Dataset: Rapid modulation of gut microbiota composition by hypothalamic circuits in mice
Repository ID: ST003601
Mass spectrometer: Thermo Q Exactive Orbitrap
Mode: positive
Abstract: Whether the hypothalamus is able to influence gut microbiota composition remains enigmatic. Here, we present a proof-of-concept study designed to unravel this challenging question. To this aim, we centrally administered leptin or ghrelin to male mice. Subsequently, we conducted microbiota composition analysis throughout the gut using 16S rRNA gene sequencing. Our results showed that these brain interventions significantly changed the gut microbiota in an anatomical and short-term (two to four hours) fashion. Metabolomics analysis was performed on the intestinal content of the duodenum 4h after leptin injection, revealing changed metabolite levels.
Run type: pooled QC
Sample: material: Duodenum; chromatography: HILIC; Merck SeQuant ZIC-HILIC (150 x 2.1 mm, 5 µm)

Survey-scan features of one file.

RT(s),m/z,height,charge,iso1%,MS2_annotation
670,94.0620,1.5e7,-,-,
670,125.0760,8.9e6,-,-,
670,90.0518,4.2e6,-,-,
670,217.1184,3.9e6,-,-,C9H17N2O4+
670,74.0601,3.4e6,-,-,
670,90.0574,3.3e6,-,-,
670,102.0550,2.5e6,-,-,
670,90.0324,2.3e6,-,-,
670,90.0513,2.0e6,-,-,
673,90.0550,8.5e8,1,1,
673,114.0663,1.1e7,-,-,C4H8N3O+
673,217.1546,4.3e6,-,-,C10H21N2O3+
673,131.0816,4.2e6,-,-,
673,111.0917,2.2e6,1,6,C6H11N2+
676,132.0768,1.4e9,1,0,C4H10N3O2+
676,263.1460,1.0e8,1,8,C8H19N6O4+
676,170.0325,3.2e6,-,-,
679,83.0604,8.1e7,-,-,
679,133.0800,7.2e7,1,1,
679,133.0738,1.7e7,1,4,
679,132.0715,1.2e7,-,-,
679,132.0727,1.0e7,-,-,
679,132.0814,8.4e6,-,-,
679,154.0586,6.2e6,1,6,
679,132.0699,4.3e6,-,-,
679,132.1168,3.9e6,-,-,
679,247.0574,2.9e6,-,-,
679,132.0850,2.9e6,-,-,
679,264.1428,1.8e6,-,-,
682,95.0604,8.2e6,-,-,C5H7N2+
682,241.1544,3.9e6,1,15,C12H21N2O3+
685,132.1017,3.1e7,-,-,C6H14NO2+
685,110.0271,1.8e7,-,-,
685,161.0920,8.2e6,1,7,C6H13N2O3+
685,189.1233,3.9e6,-,-,
685,144.1019,2.6e6,-,-,C7H14NO2+
685,115.0695,1.9e6,-,-,
688,83.0604,6.4e7,-,-,
688,79.9897,4.1e6,-,-,
692,148.0604,4.1e7,1,5,C5H9NO4 [M+H]+
692,265.1115,8.2e6,1,12,Thiamine; C12H17N4OS [M]+
695,64.0160,1.5e8,1,3,
695,90.9767,7.1e7,1,1,
695,65.0193,3.8e6,-,-,
698,105.0424,1.2e8,1,5,C4H6N2Na+
698,158.9641,7.2e7,1,2,
698,226.9514,6.3e7,1,3,
698,294.9387,2.3e7,1,4,
698,132.0032,2.2e7,1,3,
698,362.9261,1.4e7,1,6,
698,430.9136,9.4e6,1,8,
698,498.9012,5.3e6,1,10,
698,308.0907,5.2e6,1,12,
698,330.0727,5.2e6,1,10,
698,352.0547,4.2e6,-,-,
698,374.0365,3.8e6,-,-,
698,566.8885,3.6e6,1,10,
698,136.0481,3.1e6,1,4,
698,172.9797,2.8e6,-,-,
698,634.8759,2.1e6,1,11,
698,442.0241,1.8e6,-,-,
711,83.0604,5.6e7,1,4,
711,147.0764,2.3e7,1,5,
711,81.0447,1.8e7,-,-,
711,120.0032,1.1e7,-,-,
711,191.0402,8.7e6,-,-,
711,130.0499,5.0e6,-,-,
711,255.9778,2.9e6,-,-,
711,259.0275,2.8e6,-,-,
714,79.0431,2.0e6,-,-,
717,136.0482,3.0e6,-,-,
717,130.0863,2.0e6,-,-,C6H12NO2+
721,76.0394,6.0e7,1,0,
721,133.0608,2.9e7,1,4,
721,81.0448,1.9e7,-,-,
724,83.0604,6.2e7,-,-,
724,106.0499,2.3e7,1,3,
724,134.0448,7.4e6,-,-,C4H7NO4 [M+H]+
724,132.0768,6.1e6,-,-,C4H10N3O2+
727,120.0655,6.3e6,-,-,C4H10NO3+
727,74.0601,3.0e6,-,-,
730,132.1019,2.5e7,-,-,
730,116.0706,8.0e6,-,-,
730,139.1191,2.2e6,-,-,
730,146.0812,2.0e6,-,-,C6H12NO3+
733,83.0604,5.7e7,-,-,
736,81.0448,1.9e7,-,-,C4H5N2+
736,90.0914,4.7e6,-,-,
736,361.1828,4.5e6,-,-,C13H25N6O6+
736,104.0706,2.8e6,-,-,C4H10NO2+
749,177.0870,2.1e6,1,6,
752,95.0604,7.4e6,-,-,C5H7N2+
756,176.1030,2.3e7,1,6,Citrulline; C6H13N3O3 [M+H]+
756,116.0706,5.4e6,-,-,
756,159.0764,4.6e6,1,6,
756,198.0849,4.1e6,-,-,
756,151.0615,2.1e6,-,-,C6H7N4O+
765,216.0632,4.1e7,1,6,
765,151.0615,3.7e6,-,-,C6H7N4O+
765,242.1150,2.9e6,1,8,
765,238.0449,2.1e6,-,-,
765,137.0458,1.9e6,-,-,
769,116.0706,6.0e6,-,-,
772,132.1019,1.6e7,-,-,
778,303.1449,4.4e6,1,14,
788,81.0449,1.6e7,-,-,C4H5N2+
798,269.1605,1.2e7,1,12,
798,118.0862,6.8e6,-,-,
798,116.0705,6.4e6,-,-,
798,151.0614,3.0e6,-,-,C6H7N4O+
801,83.0604,6.5e7,1,6,
801,95.0604,6.9e6,-,-,C5H7N2+
801,74.0600,3.3e6,-,-,
804,116.0705,5.2e6,-,-,
808,258.0959,5.2e6,-,-,
808,537.1944,4.5e6,1,16,C16H40N2NaO12P2+
808,258.1216,2.5e6,-,-,
808,259.1077,1.9e6,-,-,
808,124.9991,1.9e6,-,-,
811,258.1100,6.8e8,1,9,Glycero-3-phosphocholine; C8H21NO6P [M]+
811,83.0604,8.3e7,1,0,
811,515.2128,4.5e7,1,16,C16H41N2O12P2+
811,280.0917,1.2e7,1,8,
811,296.0654,2.2e6,-,-,C8H20NO6P [M+K]+
811,184.0732,2.0e6,-,-,C5H15NO4P+
814,76.0394,4.8e6,-,-,
820,132.0768,2.1e6,1,4,
827,81.0448,1.7e7,1,5,
830,83.0604,5.3e7,1,0,
830,166.0862,7.7e6,-,-,Phenylalanine; C9H11NO2 [M+H]+
830,151.0614,4.2e6,-,-,C6H7N4O+
830,137.0458,2.3e6,-,-,
836,114.0663,1.1e8,1,5,
836,64.0160,2.8e6,1,3,
836,74.0601,2.4e6,-,-,
836,105.0424,2.3e6,-,-,C4H6N2Na+
852,83.0605,4.7e7,-,-,
852,81.0448,1.7e7,-,-,
852,100.0757,1.9e6,-,-,
856,118.0862,9.2e6,-,-,
856,64.0160,2.9e6,-,-,
859,83.0604,6.5e7,-,-,
859,90.0550,2.1e7,-,-,
859,166.0863,4.7e6,-,-,Phenylalanine; C9H11NO2 [M+H]+
859,76.0394,2.9e6,-,-,
859,151.0615,2.8e6,-,-,C6H7N4O+
878,184.0734,2.2e8,1,5,C5H15NO4P+
878,367.1391,3.3e7,1,10,
878,550.2051,2.7e6,1,16,
881,83.0604,7.2e7,-,-,
881,206.0552,4.7e6,1,5,
888,132.1019,2.3e7,-,-,
888,116.0706,6.6e6,-,-,
888,166.0863,6.2e6,-,-,Phenylalanine; C9H11NO2 [M+H]+
888,76.0394,3.5e6,-,-,
888,120.0655,2.6e6,-,-,
888,104.0706,2.3e6,1,4,C4H10NO2+
891,198.1237,2.0e6,1,7,C9H16N3O2+
894,255.1450,4.0e6,1,11,
897,203.1503,6.3e6,1,7,C8H19N4O2+
897,76.0394,2.2e6,-,-,
897,123.0553,1.8e6,1,5,
904,81.0448,1.7e7,-,-,
907,100.0757,1.9e6,-,-,
910,90.0914,4.8e6,-,-,
923,83.0604,5.1e7,-,-,
923,95.0604,5.7e6,-,-,C5H7N2+
926,114.0663,7.2e7,-,-,C4H8N3O+
926,81.0448,1.6e7,-,-,
933,166.0862,4.7e6,-,-,Phenylalanine; C9H11NO2 [M+H]+
933,292.2017,3.6e6,1,15,C16H26N3O2+
933,116.0706,3.3e6,-,-,
933,260.1967,2.8e6,1,12,H-Lys-Leu-OH; C12H25N3O3 [M+H]+
936,288.2028,2.5e6,1,11,
939,90.0550,9.0e6,-,-,
939,90.0914,5.0e6,-,-,
939,64.0160,2.1e6,-,-,
942,74.0601,2.4e6,-,-,
952,90.0914,4.6e6,-,-,
952,100.0757,1.9e6,-,-,
955,170.0923,3.2e6,1,8,
961,151.0615,3.8e6,-,-,C6H7N4O+
961,137.0458,2.3e6,-,-,
961,260.1966,2.0e6,1,14,
961,259.0857,1.8e6,-,-,C9H15N4O3S+
968,156.0768,7.8e7,1,7,histidine; C6H9N3O2 [M+H]+
968,165.0879,2.0e7,-,-,
968,110.0713,2.6e6,-,-,
968,178.0586,1.9e6,1,5,
971,83.0604,5.7e7,-,-,
977,95.0604,5.0e6,-,-,C5H7N2+
981,81.0448,1.5e7,-,-,
990,175.1190,6.9e7,1,7,
990,185.1272,3.6e6,-,-,
993,137.0458,2.2e6,-,-,
1000,81.0448,1.5e7,-,-,
1006,227.1137,4.2e6,1,9,C9H15N4O3+
1010,100.0757,2.1e6,-,-,
1013,90.0914,4.3e6,-,-,
1013,64.0160,2.3e6,-,-,
1013,105.0424,1.9e6,-,-,C4H6N2Na+
1016,147.1128,4.8e7,1,6,
1016,130.0863,7.4e6,1,7,C6H12NO2+
1016,179.1284,4.4e6,2,18,
1016,155.1269,3.4e6,-,-,
1016,357.2492,2.1e6,1,18,
1019,151.0614,3.3e6,-,-,C6H7N4O+
1026,83.0604,4.3e7,-,-,
1035,83.0604,3.1e7,-,-,
1038,133.0972,3.0e6,1,6,
1042,189.1598,4.2e6,1,9,Nepsilon;nepsilon;nepsilon-trimethyllysine; C9H20N2O2 [M+H]+
1051,90.0550,5.5e6,-,-,
1051,95.0604,4.6e6,-,-,C5H7N2+
1051,64.0160,2.3e6,-,-,
1051,137.0458,2.1e6,-,-,
1054,90.0914,4.5e6,-,-,
1058,90.0550,1.2e7,-,-,
1058,132.1019,8.7e6,1,7,C6H14NO2+
1058,76.0394,2.0e6,-,-,
1064,83.0604,4.3e7,-,-,
1067,132.1019,5.1e6,-,-,
1067,64.0160,2.3e6,-,-,
1083,151.6255,3.8e6,2,18,
1087,276.1663,1.8e6,1,10,
1090,189.1345,3.1e6,1,6,
1090,151.0614,2.7e6,-,-,C6H7N4O+
1106,248.1602,1.8e6,1,11,
1116,100.0757,2.1e6,-,-,
1119,83.0604,4.1e7,-,-,
1119,105.0423,2.0e6,-,-,C4H6N2Na+
1125,90.0913,4.2e6,-,-,
1129,90.0550,7.7e6,-,-,
1129,132.1019,7.0e6,-,-,
1129,116.0706,3.2e6,-,-,
1141,74.0965,1.8e6,-,-,
1145,100.0757,2.0e6,-,-,
1151,126.1026,2.3e6,1,6,C6H12N3+
1161,83.0604,4.0e7,-,-,
1164,64.0160,2.4e6,-,-,
1167,188.1757,4.0e6,1,10,C9H22N3O+
1170,90.0914,4.1e6,-,-,
1183,132.1019,5.9e6,-,-,
1186,90.0550,6.3e6,-,-,
1193,151.0614,2.9e6,-,-,C6H7N4O+
1196,83.0604,4.4e7,-,-,
1196,81.0448,1.3e7,-,-,
1196,95.0604,5.0e6,-,-,C5H7N2+
1196,100.0757,2.5e6,-,-,
1196,74.0965,1.9e6,-,-,
1199,112.0870,1.1e7,1,6,Histamine; C5H9N3 [M+H]+
1199,90.0913,4.3e6,-,-,
1206,105.0424,2.2e6,-,-,C4H6N2Na+
1222,81.0449,1.0e7,-,-,
1225,90.0550,5.8e6,-,-,
1228,83.0604,4.5e7,1,5,
1228,167.0128,3.3e6,1,6,
1228,105.0424,2.5e6,-,-,C4H6N2Na+
1234,90.0913,4.2e6,-,-,
1241,132.1019,6.8e6,-,-,C6H14NO2+
1241,116.0706,2.7e6,-,-,
1260,95.0604,4.0e6,-,-,C5H7N2+
1286,100.0757,2.2e6,-,-,
1292,83.0604,3.6e7,-,-,
1292,95.0604,4.0e6,-,-,C5H7N2+
1292,151.0614,2.3e6,-,-,C6H7N4O+
1295,132.1019,5.7e6,-,-,
1295,90.0914,4.2e6,-,-,C4H12NO+
1295,90.0550,4.1e6,-,-,
1295,64.0160,2.3e6,-,-,
1299,83.0604,4.2e7,-,-,
1302,89.1073,2.8e6,1,4,C4H12N2 [M+H]+
1308,64.0160,2.0e6,-,-,
1331,90.0550,3.2e6,-,-,
1334,81.0448,1.2e7,-,-,
1334,95.0604,4.3e6,-,-,C5H7N2+
1334,100.0757,2.1e6,-,-,
1337,132.1019,4.4e6,-,-,C6H14NO2+
1337,64.0160,2.5e6,-,-,
1337,84.0637,2.2e6,-,-,
1337,74.0965,1.8e6,-,-,
1344,151.0614,2.6e6,-,-,C6H7N4O+
1350,83.0604,4.2e7,-,-,
1350,64.0160,2.4e6,-,-,
1350,118.0862,2.3e6,-,-,
1350,105.0423,2.3e6,-,-,C4H6N2Na+
1353,81.0448,1.2e7,-,-,
1353,95.0604,4.1e6,-,-,C5H7N2+
1366,90.0914,4.1e6,-,-,
1382,84.0637,2.0e6,-,-,
1386,90.0550,3.8e6,-,-,
1389,90.0913,4.3e6,-,-,
1414,64.0160,2.2e6,-,-,
1418,90.0914,4.2e6,-,-,
1418,84.0637,2.0e6,-,-,
1427,64.0160,2.1e6,-,-,
1447,90.0550,5.6e6,-,-,
1450,95.0604,4.2e6,-,-,C5H7N2+
1450,90.0914,3.9e6,-,-,
1460,81.0448,1.2e7,-,-,
1463,90.0550,4.7e6,-,-,
1466,83.0604,5.0e7,-,-,
1466,90.0913,4.1e6,-,-,
1469,64.0160,2.6e6,-,-,
1482,83.0603,4.7e7,-,-,
1502,132.1019,6.2e6,-,-,C6H14NO2+
1502,116.0705,3.2e6,-,-,
1502,105.0423,2.7e6,-,-,C4H6N2Na+
1505,81.0448,1.6e7,-,-,
1511,90.0549,6.9e6,-,-,
1514,83.0604,5.5e7,-,-,
1514,95.0603,5.5e6,-,-,C5H7N2+
1518,90.0913,5.0e6,-,-,
1518,116.0705,1.9e6,-,-,
1527,64.0160,2.5e6,-,-,
1537,83.0604,5.3e7,-,-,
1540,81.0448,1.6e7,1,5,
1544,151.0614,3.1e6,-,-,C6H7N4O+
1544,137.0458,2.2e6,-,-,
1579,81.0448,1.7e7,-,-,C4H5N2+
1579,90.0913,4.9e6,-,-,
1582,83.0603,6.3e7,1,5,
1582,64.0160,2.7e6,-,-,
1595,100.0756,2.6e6,-,-,C5H10NO+
1601,81.0448,1.7e7,1,5,C4H5N2+
1608,90.0550,5.0e6,-,-,
1618,83.0604,6.3e7,-,-,
1640,90.0914,4.2e6,-,-,C4H12NO+
1643,64.0160,2.3e6,-,-,
1646,81.0448,1.9e7,1,5,C4H5N2+
1646,95.0604,8.0e6,-,-,C5H7N2+
1646,90.0913,4.9e6,-,-,C4H12NO+
1646,144.9821,1.8e6,-,-,
1649,100.0757,3.0e6,-,-,
1653,64.0160,2.1e6,-,-,
1656,84.0637,4.2e6,-,-,
1659,132.1019,7.5e6,-,-,C6H14NO2+
1659,118.0862,3.9e6,-,-,C5H12NO2+
1659,151.0614,2.6e6,-,-,C6H7N4O+
1669,84.0807,2.0e6,-,-,C5H10N+
1672,116.0706,1.8e6,-,-,
1685,81.0448,1.9e7,1,4,C4H5N2+
1685,84.0807,2.5e6,-,-,C5H10N+
1694,83.0604,9.5e7,1,5,
1698,81.0448,1.8e7,-,-,C4H5N2+
1698,84.0807,3.3e6,-,-,C5H10N+
1701,83.0604,8.9e7,1,6,
1723,83.0603,1.1e8,1,5,
1730,84.0807,4.9e6,-,-,C5H10N+
1730,130.0863,2.1e6,-,-,C6H12NO2+
1736,84.0637,5.4e6,-,-,
1739,114.0662,1.2e7,-,-,C4H8N3O+
1739,90.0549,3.1e6,-,-,
1739,130.0862,2.0e6,-,-,C6H12NO2+
1752,83.0604,1.2e8,-,-,
1755,84.0807,4.8e6,1,6,
1755,151.0614,1.9e6,-,-,C6H7N4O+
1758,81.0448,1.6e7,-,-,C4H5N2+
1762,84.0637,5.4e6,-,-,
1771,84.0637,5.0e6,-,-,
1771,90.0549,3.3e6,-,-,
1771,151.0614,2.2e6,-,-,C6H7N4O+
1791,83.0603,6.8e7,1,4,
1800,83.0604,5.1e7,1,6,
1813,132.1019,4.7e6,-,-,C6H14NO2+
1813,116.0706,2.0e6,-,-,
1830,84.0637,3.0e6,-,-,
1833,83.0604,6.1e7,1,0,
1839,90.0550,3.5e6,-,-,
1839,130.0863,2.7e6,-,-,C6H12NO2+
1839,116.0706,1.8e6,-,-,
1843,81.0448,1.6e7,1,5,C4H5N2+
1856,81.0448,1.5e7,-,-,C4H5N2+
1865,90.0550,3.2e6,-,-,
1865,144.9821,2.4e6,-,-,
1878,90.0550,3.3e6,-,-,
1894,90.0550,3.4e6,-,-,
1894,130.0863,2.7e6,-,-,C6H12NO2+
1894,84.0807,1.9e6,-,-,
1894,116.0706,1.8e6,-,-,C5H10NO2+
1898,83.0604,5.4e7,-,-,
1898,81.0448,1.6e7,-,-,C4H5N2+
1917,83.0604,6.0e7,-,-,
1940,144.9821,2.8e6,-,-,
1953,132.1019,4.2e6,-,-,
1953,90.0550,3.3e6,-,-,
1953,130.0863,2.7e6,-,-,C6H12NO2+
1953,151.0614,2.0e6,-,-,C6H7N4O+
1953,84.0807,1.9e6,-,-,
1962,84.0638,2.9e6,-,-,
1962,151.0614,2.1e6,-,-,C6H7N4O+
1972,132.1019,4.5e6,-,-,
1972,144.9821,3.2e6,-,-,
